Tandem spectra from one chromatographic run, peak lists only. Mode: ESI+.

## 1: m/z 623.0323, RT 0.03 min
strong (>30%): 477.9909 540.0068 623.0315
medium (5-30%): 99.9922 289.9424 331.9504 349.9633 351.9623 353.9552 371.9710 393.9712 413.9757 415.9716 455.9871 475.9967 494.0044 541.0083 558.0167

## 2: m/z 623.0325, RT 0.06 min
strong (>30%): 477.9912 540.0069 623.0311
medium (5-30%): 289.9427 291.9477 329.9629 349.9693 351.9631 372.9473 393.9697 413.9760 415.9714 455.9886 475.9908 478.9824 541.0129 558.0173 559.0224

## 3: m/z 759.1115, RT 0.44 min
strong (>30%): 121.0640 622.0292
medium (5-30%): 103.0526 121.0854 137.1067 138.0891 578.0728 623.0334

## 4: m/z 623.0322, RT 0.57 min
strong (>30%): 477.9910 540.0058 623.0316
medium (5-30%): 105.9831 269.9395 288.9288 289.9395 391.9769 393.9689 413.9746 415.9713 455.9889 475.9908 476.9958 478.9892 519.9944 541.0078 558.0157

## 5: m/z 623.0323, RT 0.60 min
strong (>30%): 540.0060 623.0304
medium (5-30%): 274.9296 287.9460 290.9274 331.9497 333.9511 349.9647 352.9482 393.9719 395.9639 413.9766 415.9737 455.9872 475.9935 477.9883 541.0066 558.0170

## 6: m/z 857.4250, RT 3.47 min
strong (>30%): 239.0887 326.1692 389.2065 399.1916 441.2354 742.3606
medium (5-30%): 199.1126 215.1337 227.1023 298.1769 304.1174 327.1734 371.1869 413.2041 442.2349 589.2433 724.3527 743.3617

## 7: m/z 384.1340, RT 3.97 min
strong (>30%): 223.0856
medium (5-30%): 132.0799 147.0575 149.0093 150.0570 183.0918 185.0903 198.9913 211.0848 214.9603 217.0345 219.1452 239.0773 241.0978 281.1428 299.1067 315.8362 366.1122

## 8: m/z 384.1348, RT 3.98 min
strong (>30%): 211.0863 223.0850
medium (5-30%): 99.0443 113.8790 122.0586 180.0622 183.0932 187.0344 191.0218 216.0867 223.0527 224.0849 239.0741 253.9757 267.0718 281.1086 352.1100 366.1343

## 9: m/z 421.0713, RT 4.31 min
strong (>30%): 149.0216
medium (5-30%): 105.9073 121.0300 121.0642 130.9991 139.0927 150.0258 153.9881 167.0332 183.9479 201.0967 222.9397 248.0454 251.9585 284.0470 320.9933 327.0583 333.9890

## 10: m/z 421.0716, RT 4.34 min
strong (>30%): 149.0227
medium (5-30%): 82.9799 94.0579 100.9686 107.0849 120.0530 121.0686 123.1150 146.0585 149.0917 262.1222 267.0455 283.1032 285.9499 289.0113 290.8854 300.9966 320.9957

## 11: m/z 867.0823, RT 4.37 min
strong (>30%): 246.0622 644.0063
medium (5-30%): 80.9445 243.9892 248.0671 395.2034 497.9031 518.9911 549.9854 561.9325 622.0109 644.1216 645.0095 646.0200 666.0593 710.8564 791.1791 812.7784

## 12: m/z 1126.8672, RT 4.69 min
strong (>30%): 481.9632 598.9256 600.9246 602.9207
medium (5-30%): 185.0118 293.9698 295.9705 299.1100 482.9792 510.8989 580.9143 582.9258 599.9240 601.9264 603.0279 603.9216 618.9297 853.9002

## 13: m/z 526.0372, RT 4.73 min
strong (>30%): 269.0334 361.0818 389.0760 390.0791
medium (5-30%): 233.0699 245.0732 261.0678 273.0675 293.0962 302.0668 320.0756 329.0584 346.0492 362.0757 407.0933 408.0911 524.0474 526.0302

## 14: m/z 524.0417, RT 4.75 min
strong (>30%): 361.0831 389.0769 390.0822
medium (5-30%): 173.0251 205.0791 233.0697 245.0677 251.0762 273.0620 293.0920 301.0591 302.0642 319.0739 320.0814 329.0600 330.0541 362.0850 407.0896

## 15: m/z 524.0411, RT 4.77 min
strong (>30%): 233.0695 361.0839 389.0772
medium (5-30%): 205.0755 232.0633 273.0649 281.0236 284.8822 293.0913 294.1003 301.0650 302.0692 319.0715 329.0561 330.0545 362.0832 390.0815 407.0852

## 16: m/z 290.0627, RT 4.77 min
strong (>30%): 159.0677 172.0757 179.0596 270.1844
medium (5-30%): 102.0883 114.0234 127.0345 160.0724 173.0816 196.0910 207.0568 237.0288 237.0531 255.0421 271.1873 273.0561 287.0355 288.2236

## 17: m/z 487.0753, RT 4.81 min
strong (>30%): 263.0228
medium (5-30%): 130.8286 144.0978 156.1194 164.9234 196.8154 207.0831 229.1382 232.1601 246.1582 247.0437 260.1651 263.1244 265.0143 265.1425 265.1798 266.1468 427.3155

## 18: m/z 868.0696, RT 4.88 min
strong (>30%): 247.0461 644.0106
medium (5-30%): 92.0730 203.2023 248.0545 278.9476 287.0365 300.8761 390.0605 510.1170 533.0140 534.2447 567.1417 633.7856 639.6492 643.0926 644.0622 644.1193

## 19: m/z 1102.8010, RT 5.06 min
strong (>30%): 560.8973 562.8960
medium (5-30%): 321.0789 413.2160 435.9300 459.3114 484.9436 541.9039 542.9231 561.8947 563.8945 564.8972 565.1211 565.8970 582.8620 582.9148 584.8698 988.8303

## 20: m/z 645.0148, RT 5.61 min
strong (>30%): 260.1650
medium (5-30%): 157.0771 164.9898 216.1217 237.1631 240.2589 240.2866 256.2522 275.2121 298.1996 308.9568 383.2245 409.1639 410.1741 411.0046 439.0025 441.3255 501.0485

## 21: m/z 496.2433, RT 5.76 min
strong (>30%): 159.0679 260.1664
medium (5-30%): 123.1217 160.0717 172.0743 184.0799 199.0304 200.1368 221.1479 231.1164 244.1673 259.9600 262.1601 307.1567 314.8972 333.0317 413.1718 432.4633

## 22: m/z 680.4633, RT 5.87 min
strong (>30%): 680.4629
medium (5-30%): 120.0748 157.0148 260.1586 277.1678 316.9321 322.9695 339.2599 346.8702 347.9706 369.1220 396.9574 398.1861 444.9870 549.2025 618.1400 622.0277 664.2291

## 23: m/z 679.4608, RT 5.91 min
strong (>30%): 679.4583
medium (5-30%): 80.9445 97.9886 132.9287 134.0886 136.0477 140.0415 162.0133 167.0182 307.1464 328.8728 402.0828 515.0132 544.2060 557.0331 622.0262 677.2123 677.4348

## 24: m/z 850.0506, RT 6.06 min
strong (>30%): 437.1967
medium (5-30%): 131.0060 183.0729 217.1663 310.3036 332.1434 415.2021 416.2139 430.9351 436.0173 438.1911 527.0743 527.9006 565.9357 718.8981 754.8654 808.0175 828.9529

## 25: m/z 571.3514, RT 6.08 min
strong (>30%): 286.1815 437.1918 438.1923
medium (5-30%): 174.9614 176.0358 212.9046 256.9336 258.1778 260.1651 286.0071 287.1848 293.0627 296.1950 336.8843 346.9295 358.9277 439.1942 447.0441

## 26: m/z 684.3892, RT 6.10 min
strong (>30%): 270.1848
medium (5-30%): 268.1689 271.1890 437.1949
weak (<5%): 119.0878 152.0701 159.0674 189.1499 198.1422 217.1164 259.1272 268.2236 269.1026 269.1809 325.6794 438.1895 439.2023 626.2915

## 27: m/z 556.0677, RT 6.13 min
strong (>30%): 231.0285 421.1046
medium (5-30%): 191.0808 192.0920 203.0806 249.0431 250.0374 274.0800 301.0593 302.0695 318.0641 319.0699 361.0822 362.0877 389.0774 422.1055 423.1041 437.1969

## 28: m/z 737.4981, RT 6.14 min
strong (>30%): 184.0728 437.1928 644.0085 737.4996
medium (5-30%): 115.0381 115.9631 130.0906 159.0790 324.2568 335.7796 343.3067 381.0562 438.2008 499.4612 613.4141 688.7086 700.0121 735.4935

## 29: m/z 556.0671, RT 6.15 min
strong (>30%): 421.1026 422.1083
medium (5-30%): 149.0214 191.0828 231.0314 241.0617 249.0414 301.0570 318.0606 319.0665 329.0529 330.0583 346.0609 347.0650 361.0796 362.0857 389.0775 483.0288

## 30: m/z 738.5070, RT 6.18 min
strong (>30%): 437.1938 438.1978 644.0142 738.5052
medium (5-30%): 131.0021 164.0005 184.1017 194.9652 267.2570 322.2840 345.9120 352.1473 434.0519 509.0314 524.0619 533.0006 634.8524 702.2386

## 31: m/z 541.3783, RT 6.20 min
strong (>30%): 270.1852 272.2007
medium (5-30%): 271.1870 273.2040
weak (<5%): 274.2122

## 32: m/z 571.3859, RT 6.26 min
strong (>30%): 288.1953
medium (5-30%): 45.0746 123.1260 171.1227 200.1649 270.1911 270.8436 272.1997 272.8494 282.2810 284.2002 289.2071 298.1962 300.1995 311.1313 332.0600 415.7413 438.2781

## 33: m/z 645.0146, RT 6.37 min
strong (>30%): 87.0449 175.1295 246.9414 272.1962 288.1894 395.2599 426.2432 430.8727 470.0750 473.1875 485.0614 553.1315 557.0468 579.0668 603.0553 608.0398 623.2802 645.0138

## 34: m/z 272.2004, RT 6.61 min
strong (>30%): 159.0678 172.0757 175.0629 184.0733 186.0544 188.0732 272.2005
medium (5-30%): 51.9176 93.0579 115.0571 118.0638 146.0620 173.0817 173.1672 174.0498 189.0840 270.1864 270.3134

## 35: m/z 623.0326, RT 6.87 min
strong (>30%): 455.9859 475.9938 477.9889 540.0056 558.0181 623.0304
medium (5-30%): 247.9340 269.9340 327.3355 328.3396 329.9570 351.9533 353.9557 393.9726 415.9734 478.9927 559.0270 620.3586

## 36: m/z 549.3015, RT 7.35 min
strong (>30%): 379.1704
medium (5-30%): 104.9904 112.9920 135.0850 139.0178 140.9629 149.0198 191.1044 215.1021 233.1136 234.1331 273.2733 304.8655 380.1714 391.9674 435.0219 529.4823 549.2975

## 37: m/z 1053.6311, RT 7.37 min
strong (>30%): 543.2971 544.3025 545.2921 549.3009 550.3030
medium (5-30%): 379.1690 379.2285 380.1800 473.7764 522.3662 543.3401 544.9394 546.3120 546.4021 547.2966 550.3887 551.3579 562.3021

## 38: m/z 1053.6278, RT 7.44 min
strong (>30%): 549.3002
medium (5-30%): 379.1733 528.3188 544.2852 549.3705 550.3029 551.2994 1049.5879
weak (<5%): 287.1513 387.3528 543.2928 545.3056 547.3071 549.4745 553.3052 553.4174 757.1391 1051.1663

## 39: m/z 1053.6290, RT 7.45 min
strong (>30%): 549.3016 550.3046
medium (5-30%): 136.0571 182.1569 351.1372 359.1236 379.1736 527.3184 544.9068 547.2340 551.3031 552.2910 562.2862 603.2415 620.6039 1052.0753
weak (<5%): 418.2054 529.3266

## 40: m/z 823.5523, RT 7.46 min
strong (>30%): 527.3180
medium (5-30%): 130.0589 172.1488 184.0710 219.0864 343.2701 355.3140 355.3627 357.1811 370.8619 455.2923 467.7425 528.2113 528.3251 528.3803 561.2859 567.5352 663.2461

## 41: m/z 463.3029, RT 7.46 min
strong (>30%): 463.3030
medium (5-30%): 91.0194 111.0772 133.0067 158.0253 163.0245 164.1152 171.0604 199.0921 202.1074 229.1262 261.1472 329.8145 338.1662 378.2019 381.9960 389.2840 410.2797

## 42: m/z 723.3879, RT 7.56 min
strong (>30%): 525.2289 526.2303
medium (5-30%): 88.0735 120.9648 138.0653 183.0269 184.0774 225.1264 251.0452 407.2809 415.2303 459.3704 525.3199 553.2567 554.2759 578.5178 579.5240 723.3908

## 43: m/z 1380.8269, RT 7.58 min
strong (>30%): 701.4070 702.4113
medium (5-30%): 119.0097 140.0697 189.1499 199.1705 213.0786 213.1686 384.9775 387.3209 388.3142 702.4856 703.4227 703.5786 704.4178 723.4020 781.5466 979.5693

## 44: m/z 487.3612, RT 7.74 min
strong (>30%): 487.3597
medium (5-30%): 141.1115 192.9608 201.0546 212.1395 224.8822 272.1570 283.2604 286.1953 330.1646 352.0130 366.1073 373.2044 393.0423 396.3081 407.3335 484.9786 485.3464

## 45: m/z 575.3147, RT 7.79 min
strong (>30%): 379.1701
medium (5-30%): 104.9933 135.1124 149.0104 162.0687 215.0939 233.1093 233.1311 251.1101 277.1640 280.0173 286.1713 331.1002 380.1768 381.1705 445.2043 575.3142
weak (<5%): 116.9884

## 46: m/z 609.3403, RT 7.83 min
strong (>30%): 609.3403
medium (5-30%): 149.0164 161.0734 183.0620 184.0739 197.1501 244.7846 245.0381 313.9839 322.2696 347.1219 379.1729 409.1686 441.1833 446.4725 569.2986 575.2991 589.3344

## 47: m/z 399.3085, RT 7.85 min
strong (>30%): 399.3065
medium (5-30%): 121.1006 123.0597 123.0796 124.9968 149.0188 157.0968 159.1164 164.9232 183.0430 213.1626 213.9556 260.0205 264.2792 286.1714 296.2938 302.9967 365.3503

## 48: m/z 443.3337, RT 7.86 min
strong (>30%): 443.3355
medium (5-30%): 103.0993 134.0471 161.1313 175.1505 183.9640 233.1118 234.1175 252.1602 253.1777 283.2597 284.2737 317.2043 354.1865 386.1989 405.2455 441.2581 441.4084

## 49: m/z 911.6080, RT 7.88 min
strong (>30%): 553.3343 554.3325
medium (5-30%): 125.1325 138.1330 207.9980 326.1528 334.0113 357.1865 361.3491 381.2603 410.2308 509.2596 527.7629 553.1267 555.3369 556.3634 653.5439 667.4958

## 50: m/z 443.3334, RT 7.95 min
strong (>30%): 443.3334
medium (5-30%): 91.0591 113.0362 125.1236 137.0069 155.0679 164.9794 169.0124 174.9848 180.1073 204.0731 233.1112 236.7467 238.9601 389.1892 399.2380 441.3250 441.3876

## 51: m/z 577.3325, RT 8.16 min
strong (>30%): 379.1715 407.1993
medium (5-30%): 104.9910 109.0978 118.0855 149.0110 216.1070 224.8433 233.0847 233.1121 242.2812 261.1476 378.8165 380.1746 381.1753 405.2698 408.2045 434.2215

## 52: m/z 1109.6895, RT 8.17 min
strong (>30%): 577.3325 578.3415 579.3468
medium (5-30%): 156.0448 184.0693 379.1781 397.8052 405.1978 449.3588 450.2607 550.9833 573.3268 574.2697 575.2561 579.6220 580.3688 695.3441 816.5226

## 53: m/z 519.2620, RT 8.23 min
strong (>30%): 519.2583
medium (5-30%): 159.0641 173.0813 175.0351 183.1349 251.0457 260.9161 265.1005 291.2282 308.1121 328.2281 334.3245 363.1659 363.9395 382.3848 385.0482 409.1131 440.0489

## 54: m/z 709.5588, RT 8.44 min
strong (>30%): 353.2668 379.2810
medium (5-30%): 184.0706 354.2699 355.2704 380.2854 381.2974
weak (<5%): 88.1016 142.9308 155.0061 171.1330 185.0741 293.1272 333.9861 351.2508 355.3053 363.2695 640.4388

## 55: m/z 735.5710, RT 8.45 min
strong (>30%): 184.0732 379.2819
medium (5-30%): 185.0792 379.3644 380.2849 381.2840
weak (<5%): 77.9939 86.0979 105.0662 133.9849 153.1259 163.8071 221.1920 260.1619 261.1984 285.1772 294.1389 311.0041

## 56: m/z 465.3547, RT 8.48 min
strong (>30%): 311.2936 368.3534 465.3543
medium (5-30%): 83.0414 102.0905 103.0343 182.0225 184.1636 186.9445 195.1233 227.0789 268.1186 312.2935 315.2072 319.2220 331.2126 377.3012 407.1847

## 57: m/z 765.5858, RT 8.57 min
strong (>30%): 409.2925
medium (5-30%): 184.0723 211.1286 410.2935 627.5294
weak (<5%): 84.0754 127.1508 182.1541 186.0732 236.1019 282.1306 298.1206 341.3002 388.2646 411.3084 422.9338 436.3035 576.4965

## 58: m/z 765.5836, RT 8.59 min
strong (>30%): 184.0741 409.2914
medium (5-30%): 140.9934 185.0784 204.0845 211.1306 315.2815 323.1802 341.3041 379.2898 399.3013 407.2451 410.2988 444.0103 626.5242 627.5365 705.4975 762.5967

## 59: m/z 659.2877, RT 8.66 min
strong (>30%): 495.2629 659.2885
medium (5-30%): 121.1007 133.0823 136.0569 301.1384 313.2694 341.3354 355.2352 395.9837 423.1834 439.1960 477.3437 485.0487 551.3317 582.1855 643.4357 645.3381

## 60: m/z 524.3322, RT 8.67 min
strong (>30%): 288.1951
medium (5-30%): 157.9228 168.0706 180.1102 184.0721 199.0976 207.0573 266.0883 283.2905 288.1626 289.2005 289.2281 290.2060 368.3586 409.2937 441.4006 522.3658 522.5820

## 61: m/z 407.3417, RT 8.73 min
strong (>30%): 407.3424
medium (5-30%): 73.0233 123.0423 168.0243 179.0049 182.0823 184.0724 185.0741 185.1120 188.9997 192.0123 197.9634 264.2661 264.3049 309.2890 405.1782 405.3321
weak (<5%): 196.0967

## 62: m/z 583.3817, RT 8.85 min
strong (>30%): 239.1616 385.2208 437.3222 583.3828
medium (5-30%): 119.0813 169.0456 240.1660 264.2632 265.1326 267.1999 283.2604 302.1775 357.1898 386.2281 397.3674 413.2523 438.3288 439.3343

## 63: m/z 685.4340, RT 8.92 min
strong (>30%): 685.4334
medium (5-30%): 93.0694 102.0881 195.0927 239.0892 260.1583 270.0913 301.2014 304.9722 353.2780 454.1874 495.3200 497.2770 543.5042 548.5173 549.4814 591.5413 683.4407

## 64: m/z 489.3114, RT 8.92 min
strong (>30%): 489.3119
medium (5-30%): 185.1360 210.1808 247.2006 267.0215 279.0836 283.2801 296.3451 318.3134 323.0835 342.7946 363.1670 419.3192 428.2728 432.3468 433.2649 472.3920 486.5070

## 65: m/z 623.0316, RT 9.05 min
strong (>30%): 477.9905 540.0068 623.0326
medium (5-30%): 245.9370 247.9376 252.2656 264.2672 282.2835 331.9520 393.9684 394.0600 395.9696 413.9693 415.9770 455.9850 475.9989 540.1104 558.0175

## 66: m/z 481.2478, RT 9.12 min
strong (>30%): 481.2479
medium (5-30%): 97.1013 121.0615 142.0341 142.0862 170.0247 197.1085 207.1376 213.1340 235.0497 275.0772 292.1483 326.2875 339.2567 368.3628 402.0395 425.1917 464.2970

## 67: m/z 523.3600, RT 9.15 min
strong (>30%): 481.2485
medium (5-30%): 107.0479 137.0187 162.9016 184.0721 189.9765 228.1342 273.1089 282.2843 292.0699 392.7743 425.3985 477.4088 480.3435 481.3346 482.2594 504.4403 523.3611

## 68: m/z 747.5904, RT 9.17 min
strong (>30%): 184.0732 385.2326 605.5491 747.5915
medium (5-30%): 81.0697 184.0993 185.0739 260.1618 274.0985 381.2941 385.2974 386.2412 387.2384 391.3112 440.2194 603.5374 604.5430 635.6537

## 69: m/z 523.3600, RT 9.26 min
strong (>30%): 335.2231 353.2307 381.2602 523.3600
medium (5-30%): 97.0640 102.0883 162.9027 167.0876 193.1224 211.1263 299.1375 325.1918 330.9525 354.2368 363.2571 364.2545 393.1763 479.2645

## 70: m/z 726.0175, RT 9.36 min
strong (>30%): 115.0721 117.0904 175.1342 186.1178 215.1455 685.4374 686.4381
medium (5-30%): 133.0868 144.0714 177.1107 273.1791 302.2119 316.1997 331.2090 447.2959 523.3791 605.5505 722.5974

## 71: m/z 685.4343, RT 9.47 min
strong (>30%): 685.4329
medium (5-30%): 163.0065 182.0842 184.0772 206.1342 211.2485 274.1476 298.1856 354.3100 383.2863 394.2368 405.3496 525.2906 549.4836 553.4259 578.0817 587.4679 611.3281

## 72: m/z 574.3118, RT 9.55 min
strong (>30%): 403.2057 459.2726 515.3228 537.3115
medium (5-30%): 116.0150 147.1177 151.1473 253.1400 279.9579 291.0700 296.8624 316.2141 369.3015 404.2038 415.1456 445.1876 460.2762 538.3087

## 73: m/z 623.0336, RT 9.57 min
strong (>30%): 264.2704 540.0046 558.0196 623.0327
medium (5-30%): 245.9338 265.2744 265.9424 291.9422 332.9555 333.9486 351.9605 353.9507 393.9656 413.9810 475.9939 476.9873 477.9899 540.0601

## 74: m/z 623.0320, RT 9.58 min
strong (>30%): 264.2684 477.9892 540.0079 623.0349
medium (5-30%): 282.2757 291.9364 332.9409 351.9622 373.9680 393.9703 395.9748 413.9736 415.9742 416.9545 455.9886 457.9774 475.9931 558.0165

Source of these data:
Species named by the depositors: Homo sapiens
Mass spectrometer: maXis
Preparation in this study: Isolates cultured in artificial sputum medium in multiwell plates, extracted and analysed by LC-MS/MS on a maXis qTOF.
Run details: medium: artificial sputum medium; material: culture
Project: CF Strains ASM Media
Accession: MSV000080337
